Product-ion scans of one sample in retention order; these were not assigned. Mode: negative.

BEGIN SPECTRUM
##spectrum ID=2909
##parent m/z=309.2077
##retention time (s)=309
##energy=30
           idx    mass/charge      INTENSITY
             1        197.122            999
END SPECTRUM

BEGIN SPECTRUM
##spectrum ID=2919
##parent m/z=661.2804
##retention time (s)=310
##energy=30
           idx    mass/charge      INTENSITY
             1        603.278            999
             2        345.825            786
END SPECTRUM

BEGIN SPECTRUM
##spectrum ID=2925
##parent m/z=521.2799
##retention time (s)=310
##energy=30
           idx    mass/charge      INTENSITY
             1        521.279            354
             2        447.237            360
             3        429.230            999
             4        285.206            109
             5        161.024            840
END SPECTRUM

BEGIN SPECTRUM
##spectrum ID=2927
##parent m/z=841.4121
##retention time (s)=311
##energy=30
           idx    mass/charge      INTENSITY
             1        841.410            999
END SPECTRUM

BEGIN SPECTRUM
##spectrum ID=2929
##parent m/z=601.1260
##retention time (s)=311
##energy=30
           idx    mass/charge      INTENSITY
             1        395.101            528
             2        233.068            999
             3        161.025            569
END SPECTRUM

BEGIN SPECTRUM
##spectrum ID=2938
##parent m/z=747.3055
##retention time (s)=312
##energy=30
           idx    mass/charge      INTENSITY
             1        335.075            999
             2        173.047            888
END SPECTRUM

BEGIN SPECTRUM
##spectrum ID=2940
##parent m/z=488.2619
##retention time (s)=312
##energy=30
           idx    mass/charge      INTENSITY
             1        445.090            999
END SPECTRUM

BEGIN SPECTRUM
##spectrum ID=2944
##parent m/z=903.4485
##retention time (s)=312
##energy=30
           idx    mass/charge      INTENSITY
             1        903.446            999
END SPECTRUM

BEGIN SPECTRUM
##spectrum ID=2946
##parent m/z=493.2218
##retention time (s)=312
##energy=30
           idx    mass/charge      INTENSITY
             1        325.203            766
             2        293.178            999
             3        281.211            318
             4        249.186            321
END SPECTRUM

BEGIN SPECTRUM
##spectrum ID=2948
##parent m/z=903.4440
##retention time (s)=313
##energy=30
           idx    mass/charge      INTENSITY
             1        903.445            999
END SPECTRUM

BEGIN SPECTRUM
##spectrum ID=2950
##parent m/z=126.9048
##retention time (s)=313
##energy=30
           idx    mass/charge      INTENSITY
             1        126.906            999
END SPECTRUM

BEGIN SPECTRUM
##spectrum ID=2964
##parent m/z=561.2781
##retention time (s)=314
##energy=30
           idx    mass/charge      INTENSITY
             1        561.270            338
             2        293.179            131
             3        161.024            999
END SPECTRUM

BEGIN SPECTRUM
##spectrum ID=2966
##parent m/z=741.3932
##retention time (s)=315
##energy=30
           idx    mass/charge      INTENSITY
             1        741.391            999
END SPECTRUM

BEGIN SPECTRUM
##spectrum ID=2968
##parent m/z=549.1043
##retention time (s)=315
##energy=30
           idx    mass/charge      INTENSITY
             1        165.021            999
END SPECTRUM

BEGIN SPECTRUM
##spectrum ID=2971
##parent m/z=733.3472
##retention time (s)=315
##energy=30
           idx    mass/charge      INTENSITY
             1        689.358            999
             2        161.025            170
END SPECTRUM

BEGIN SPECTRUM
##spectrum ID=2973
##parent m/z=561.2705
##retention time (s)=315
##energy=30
           idx    mass/charge      INTENSITY
             1        561.272            452
             2        161.025            999
END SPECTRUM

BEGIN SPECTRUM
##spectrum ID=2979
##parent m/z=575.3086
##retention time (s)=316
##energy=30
           idx    mass/charge      INTENSITY
             1        293.212            999
END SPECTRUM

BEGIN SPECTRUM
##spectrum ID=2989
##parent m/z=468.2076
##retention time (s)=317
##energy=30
           idx    mass/charge      INTENSITY
             1        388.250            999
             2        349.794            121
             3        173.200            141
             4        164.072            461
END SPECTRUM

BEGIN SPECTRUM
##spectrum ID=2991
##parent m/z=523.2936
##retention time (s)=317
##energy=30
           idx    mass/charge      INTENSITY
             1        523.290            628
             2        449.253            483
             3        431.245            999
             4        161.025            548
END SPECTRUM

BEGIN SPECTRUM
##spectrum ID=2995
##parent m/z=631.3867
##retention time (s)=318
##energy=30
           idx    mass/charge      INTENSITY
             1        631.386            999
END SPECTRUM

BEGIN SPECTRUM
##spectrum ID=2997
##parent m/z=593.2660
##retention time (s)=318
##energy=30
           idx    mass/charge      INTENSITY
             1        593.265            999
             2        225.007            100
             3        209.045            330
             4        165.054             92
             5        121.030            177
END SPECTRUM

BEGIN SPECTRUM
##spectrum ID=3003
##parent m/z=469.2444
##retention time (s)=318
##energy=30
           idx    mass/charge      INTENSITY
             1        389.255            999
END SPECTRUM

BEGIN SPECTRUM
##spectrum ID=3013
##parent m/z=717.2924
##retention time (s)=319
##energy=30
           idx    mass/charge      INTENSITY
             1        381.206            792
             2        335.077            999
END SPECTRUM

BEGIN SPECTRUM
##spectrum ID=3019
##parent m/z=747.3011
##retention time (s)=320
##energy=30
           idx    mass/charge      INTENSITY
             1        690.955            207
             2        406.933            197
             3        243.357            480
             4        173.046            999
END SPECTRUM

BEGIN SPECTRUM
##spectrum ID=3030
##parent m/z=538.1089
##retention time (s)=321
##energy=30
           idx    mass/charge      INTENSITY
             1        376.075            674
             2        375.071            999
             3        335.073            349
END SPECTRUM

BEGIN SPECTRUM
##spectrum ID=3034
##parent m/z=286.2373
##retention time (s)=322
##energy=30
           idx    mass/charge      INTENSITY
             1        110.066            999
END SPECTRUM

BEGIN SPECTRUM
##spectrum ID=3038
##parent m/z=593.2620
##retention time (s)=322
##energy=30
           idx    mass/charge      INTENSITY
             1        593.264            999
             2        406.004             64
END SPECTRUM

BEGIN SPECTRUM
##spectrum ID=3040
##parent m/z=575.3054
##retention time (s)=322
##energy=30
           idx    mass/charge      INTENSITY
             1        293.213            999
END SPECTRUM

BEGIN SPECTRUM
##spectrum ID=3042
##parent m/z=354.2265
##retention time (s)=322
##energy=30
           idx    mass/charge      INTENSITY
             1        286.241            999
END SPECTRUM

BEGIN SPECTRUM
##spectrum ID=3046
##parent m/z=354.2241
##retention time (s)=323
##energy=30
           idx    mass/charge      INTENSITY
             1        286.238            999
END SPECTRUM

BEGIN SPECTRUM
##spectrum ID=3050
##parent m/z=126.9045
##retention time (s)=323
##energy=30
           idx    mass/charge      INTENSITY
             1        126.903            999
END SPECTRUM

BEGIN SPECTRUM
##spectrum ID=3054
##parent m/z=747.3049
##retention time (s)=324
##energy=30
           idx    mass/charge      INTENSITY
             1        585.269            404
             2        173.044            999
END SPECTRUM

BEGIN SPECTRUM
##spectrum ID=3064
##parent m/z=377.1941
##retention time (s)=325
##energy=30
           idx    mass/charge      INTENSITY
             1        241.442            982
             2        117.745            999
END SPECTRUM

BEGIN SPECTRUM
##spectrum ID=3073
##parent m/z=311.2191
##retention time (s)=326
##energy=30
           idx    mass/charge      INTENSITY
             1        183.012            999
END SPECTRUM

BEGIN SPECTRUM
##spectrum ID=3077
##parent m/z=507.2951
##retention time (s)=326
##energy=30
           idx    mass/charge      INTENSITY
             1        433.264            409
             2        415.240            426
             3        215.423            118
             4        145.029            999
END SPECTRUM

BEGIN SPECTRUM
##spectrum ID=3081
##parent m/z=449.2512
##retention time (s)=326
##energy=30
           idx    mass/charge      INTENSITY
             1        163.030            261
             2        162.026            273
             3        161.024            999
END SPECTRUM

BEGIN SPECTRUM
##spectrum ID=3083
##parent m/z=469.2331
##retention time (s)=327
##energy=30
           idx    mass/charge      INTENSITY
             1        161.026            999
END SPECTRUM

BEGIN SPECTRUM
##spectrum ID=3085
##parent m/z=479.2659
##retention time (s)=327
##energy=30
           idx    mass/charge      INTENSITY
             1        447.239            370
             2        429.235            113
             3        285.209             85
             4        179.035            126
             5        161.024            999
END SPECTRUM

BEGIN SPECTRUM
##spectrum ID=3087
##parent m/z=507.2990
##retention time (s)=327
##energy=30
           idx    mass/charge      INTENSITY
             1        507.299            999
             2        415.236            393
             3        145.030            875
END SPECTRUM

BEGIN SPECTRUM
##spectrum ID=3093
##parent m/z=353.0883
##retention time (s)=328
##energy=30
           idx    mass/charge      INTENSITY
             1        191.056            999
END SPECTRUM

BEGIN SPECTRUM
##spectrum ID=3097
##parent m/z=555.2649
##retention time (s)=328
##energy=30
           idx    mass/charge      INTENSITY
             1        177.020            999
             2        146.456            226
END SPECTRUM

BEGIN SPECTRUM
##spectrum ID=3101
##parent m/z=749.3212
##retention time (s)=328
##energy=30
           idx    mass/charge      INTENSITY
             1        717.284            891
             2        555.261            825
             3        173.045            999
END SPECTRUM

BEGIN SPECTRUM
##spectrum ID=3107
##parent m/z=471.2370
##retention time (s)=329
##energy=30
           idx    mass/charge      INTENSITY
             1        471.236            999
             2        425.555            131
END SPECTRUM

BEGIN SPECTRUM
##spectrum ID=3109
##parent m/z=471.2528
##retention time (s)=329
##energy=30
           idx    mass/charge      INTENSITY
             1        179.035            999
END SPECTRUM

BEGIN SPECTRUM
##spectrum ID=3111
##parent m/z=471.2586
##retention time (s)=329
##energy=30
           idx    mass/charge      INTENSITY
             1        179.034            999
             2        161.024            802
END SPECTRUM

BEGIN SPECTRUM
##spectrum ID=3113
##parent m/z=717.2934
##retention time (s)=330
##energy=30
           idx    mass/charge      INTENSITY
             1        717.293            473
             2        555.265            726
             3        381.205            336
             4        335.076            634
             5        173.045            999
END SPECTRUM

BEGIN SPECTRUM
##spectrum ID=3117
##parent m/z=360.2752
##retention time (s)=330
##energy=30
           idx    mass/charge      INTENSITY
             1        162.322            999
             2        110.459            941
END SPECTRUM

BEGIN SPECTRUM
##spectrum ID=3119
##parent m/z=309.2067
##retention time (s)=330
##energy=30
           idx    mass/charge      INTENSITY
             1        182.848            999
END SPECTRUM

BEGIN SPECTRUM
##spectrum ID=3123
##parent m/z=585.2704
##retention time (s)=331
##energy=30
           idx    mass/charge      INTENSITY
             1        585.271            999
             2        161.022            528
END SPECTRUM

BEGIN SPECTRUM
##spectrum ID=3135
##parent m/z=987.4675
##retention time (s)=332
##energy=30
           idx    mass/charge      INTENSITY
             1        987.473            999
             2        628.870             64
END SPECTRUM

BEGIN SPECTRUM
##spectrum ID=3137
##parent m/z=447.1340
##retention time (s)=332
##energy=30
           idx    mass/charge      INTENSITY
             1        447.135            583
             2        429.230             52
             3        285.208            229
             4        179.035            203
             5        161.024            999
             6        152.995             62
             7        149.002             44
             8        135.045            130
             9        133.028             58
END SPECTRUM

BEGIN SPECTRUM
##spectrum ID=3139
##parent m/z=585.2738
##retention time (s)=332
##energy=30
           idx    mass/charge      INTENSITY
             1        585.267            999
             2        173.044            320
END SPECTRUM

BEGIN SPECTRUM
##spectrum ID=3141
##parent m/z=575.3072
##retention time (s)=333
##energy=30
           idx    mass/charge      INTENSITY
             1        293.213            999
END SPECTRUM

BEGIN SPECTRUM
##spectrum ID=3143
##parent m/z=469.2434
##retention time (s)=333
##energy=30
           idx    mass/charge      INTENSITY
             1        135.043            999
END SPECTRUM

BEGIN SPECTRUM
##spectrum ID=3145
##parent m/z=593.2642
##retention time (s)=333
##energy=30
           idx    mass/charge      INTENSITY
             1        593.266            999
END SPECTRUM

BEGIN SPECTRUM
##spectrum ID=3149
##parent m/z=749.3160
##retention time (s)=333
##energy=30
           idx    mass/charge      INTENSITY
             1        717.301            490
             2        555.257            873
             3        335.079            850
             4        173.046            999
END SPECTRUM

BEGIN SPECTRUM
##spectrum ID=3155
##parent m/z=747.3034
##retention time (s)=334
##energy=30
           idx    mass/charge      INTENSITY
             1        747.299            290
             2        585.271            999
             3        555.389            183
             4        411.217            543
             5        381.084            453
             6        335.076            224
             7        207.030            288
             8        179.037            212
             9        173.047            248
END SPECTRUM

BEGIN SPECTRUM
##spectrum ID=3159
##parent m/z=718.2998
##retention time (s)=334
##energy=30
           idx    mass/charge      INTENSITY
             1        179.036            999
END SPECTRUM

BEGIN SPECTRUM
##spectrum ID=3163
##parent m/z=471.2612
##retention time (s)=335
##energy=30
           idx    mass/charge      INTENSITY
             1        422.434            999
             2        127.097            999
END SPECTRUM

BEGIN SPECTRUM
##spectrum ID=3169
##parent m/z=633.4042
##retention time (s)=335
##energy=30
           idx    mass/charge      INTENSITY
             1        633.401            999
END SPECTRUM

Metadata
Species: Ipomoea batatas
Instrument: Shimadzu LCMS-9030
Method: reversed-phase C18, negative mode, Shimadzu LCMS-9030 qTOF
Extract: 80% methanol
Strain: Jane
Material: leaves
This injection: chromatography: Reversed phase; Shim pack Velox C18 (100 x 2.1 mm, 2.7 um)
Project: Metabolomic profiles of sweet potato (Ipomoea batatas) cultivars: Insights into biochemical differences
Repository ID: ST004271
